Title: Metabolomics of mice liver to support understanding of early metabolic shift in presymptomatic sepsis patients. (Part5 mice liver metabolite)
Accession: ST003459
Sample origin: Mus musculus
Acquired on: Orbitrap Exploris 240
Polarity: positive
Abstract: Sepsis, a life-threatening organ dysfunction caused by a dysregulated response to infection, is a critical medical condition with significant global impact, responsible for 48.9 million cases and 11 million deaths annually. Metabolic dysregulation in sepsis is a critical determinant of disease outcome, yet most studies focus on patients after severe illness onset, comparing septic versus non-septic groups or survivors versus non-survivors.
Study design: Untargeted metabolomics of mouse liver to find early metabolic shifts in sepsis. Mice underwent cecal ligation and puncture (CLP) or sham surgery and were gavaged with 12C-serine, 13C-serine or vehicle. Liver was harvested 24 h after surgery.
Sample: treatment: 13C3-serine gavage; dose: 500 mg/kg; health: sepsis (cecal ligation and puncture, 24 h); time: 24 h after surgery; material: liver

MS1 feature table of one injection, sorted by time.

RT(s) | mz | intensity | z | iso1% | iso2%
420 | 708.732 | 1.1e6 | 2 | 55 | -
420 | 823.796 | 1.0e6 | 3 | 152 | -
420 | 366.237 | 1.0e6 | - | - | -
420 | 902.292 | 9.8e5 | - | - | -
420 | 709.160 | 9.1e5 | - | - | -
420 | 767.704 | 7.9e5 | - | - | -
420 | 826.519 | 6.4e5 | - | - | -
420 | 765.017 | 6.3e5 | - | - | -
420 | 763.863 | 6.1e5 | 1 | 74 | -
420 | 763.020 | 6.1e5 | - | - | -
420 | 767.472 | 5.8e5 | - | - | -
420 | 767.393 | 5.7e5 | - | - | -
420 | 902.383 | 5.6e5 | - | - | -
420 | 828.600 | 5.4e5 | - | - | -
420 | 828.684 | 5.3e5 | - | - | -
420 | 831.346 | 5.1e5 | 3 | 99 | -
420 | 767.550 | 5.1e5 | - | - | -
420 | 557.283 | 5.1e5 | 2 | 54 | -
420 | 902.474 | 5.1e5 | - | - | -
420 | 828.516 | 4.6e5 | 3 | 108 | -
420 | 763.944 | 4.5e5 | - | - | -
420 | 831.176 | 4.5e5 | 2 | 113 | -
420 | 709.303 | 4.2e5 | - | - | -
420 | 828.933 | 3.9e5 | - | - | -
420 | 831.263 | 3.9e5 | - | - | -
420 | 828.430 | 3.5e5 | 3 | 160 | -
420 | 213.160 | 3.0e5 | - | - | -
420 | 710.372 | 2.8e5 | - | - | -
420 | 704.404 | 2.4e5 | - | - | -
420 | 907.015 | 2.4e5 | - | - | -
421 | 627.551 | 1.2e6 | - | - | -
421 | 423.275 | 8.2e5 | 2 | 34 | -
421 | 802.479 | 7.9e5 | 3 | 118 | -
421 | 227.212 | 7.7e5 | - | - | -
421 | 522.792 | 6.1e5 | - | - | -
421 | 627.751 | 6.1e5 | - | - | -
421 | 390.740 | 5.8e5 | - | - | -
421 | 772.458 | 5.2e5 | - | - | -
421 | 522.959 | 4.6e5 | - | - | -
421 | 783.471 | 4.5e5 | 3 | 163 | -
421 | 772.205 | 4.3e5 | 2 | 113 | -
421 | 797.666 | 2.5e5 | - | - | -
421 | 788.930 | 2.0e5 | 2 | 132 | -
422 | 626.949 | 1.0e6 | 1 | 33 | -
422 | 783.434 | 9.8e5 | 1 | 56 | -
422 | 563.809 | 7.4e5 | - | - | -
422 | 747.421 | 4.5e5 | - | - | -
422 | 752.747 | 2.1e5 | - | - | -
422 | 522.625 | 2.1e5 | 2 | 81 | -
422 | 789.183 | 2.1e5 | - | - | -
422 | 116.107 | 1.5e5 | - | - | -
422 | 758.401 | 1.4e5 | - | - | -
422 | 99.044 | 1.3e5 | - | - | -
422 | 847.451 | 1.3e6 | 3 | 130 | -
422 | 629.953 | 1.3e6 | - | - | -
422 | 786.939 | 9.6e5 | 2 | 143 | -
422 | 529.330 | 8.1e5 | 2 | 66 | -
422 | 445.288 | 7.3e5 | 2 | 57 | -
422 | 509.074 | 6.1e5 | - | - | -
422 | 630.554 | 4.4e5 | - | - | -
422 | 486.771 | 4.2e5 | 2 | 40 | -
422 | 762.745 | 4.1e5 | - | - | -
422 | 747.823 | 3.3e5 | - | - | -
422 | 800.416 | 2.3e5 | - | - | -
422 | 673.379 | 2.3e5 | - | - | -
422 | 524.961 | 2.2e5 | 3 | 123 | -
423 | 630.153 | 1.3e6 | - | - | -
423 | 630.354 | 8.2e5 | - | - | -
423 | 629.752 | 7.9e5 | - | - | -
423 | 299.140 | 7.8e5 | - | - | -
423 | 203.121 | 6.7e5 | - | - | -
423 | 790.449 | 3.7e5 | - | - | -
423 | 213.110 | 3.2e5 | - | - | -
423 | 525.129 | 2.9e5 | - | - | -
423 | 158.118 | 2.1e5 | - | - | -
423 | 123.080 | 1.5e5 | - | - | -
424 | 512.345 | 8.6e5 | - | - | -
424 | 467.302 | 7.7e5 | - | - | -
424 | 364.234 | 4.3e5 | - | - | -
424 | 793.420 | 4.1e5 | - | - | -
424 | 141.091 | 2.0e5 | - | - | -
424 | 167.091 | 1.2e5 | - | - | -
424 | 449.276 | 6.5e5 | - | - | -
424 | 676.881 | 5.6e5 | 2 | 48 | -
424 | 677.131 | 4.6e5 | - | - | -
424 | 325.222 | 3.6e5 | - | - | -
424 | 707.389 | 3.3e5 | - | - | -
424 | 676.630 | 3.2e5 | - | - | -
424 | 378.239 | 2.8e5 | - | - | -
424 | 856.454 | 2.5e5 | - | - | -
425 | 311.143 | 1.3e6 | - | - | -
425 | 658.791 | 1.1e6 | - | - | -
425 | 398.209 | 9.7e5 | 1 | 19 | -
425 | 706.393 | 8.2e5 | 2 | 45 | -
425 | 672.400 | 8.0e5 | - | - | -
425 | 672.799 | 5.1e5 | - | - | -
425 | 828.231 | 4.9e5 | - | - | -
425 | 845.869 | 4.5e5 | 2 | 142 | -
425 | 867.464 | 4.5e5 | 1 | 71 | -
425 | 835.966 | 4.2e5 | 1 | 46 | -
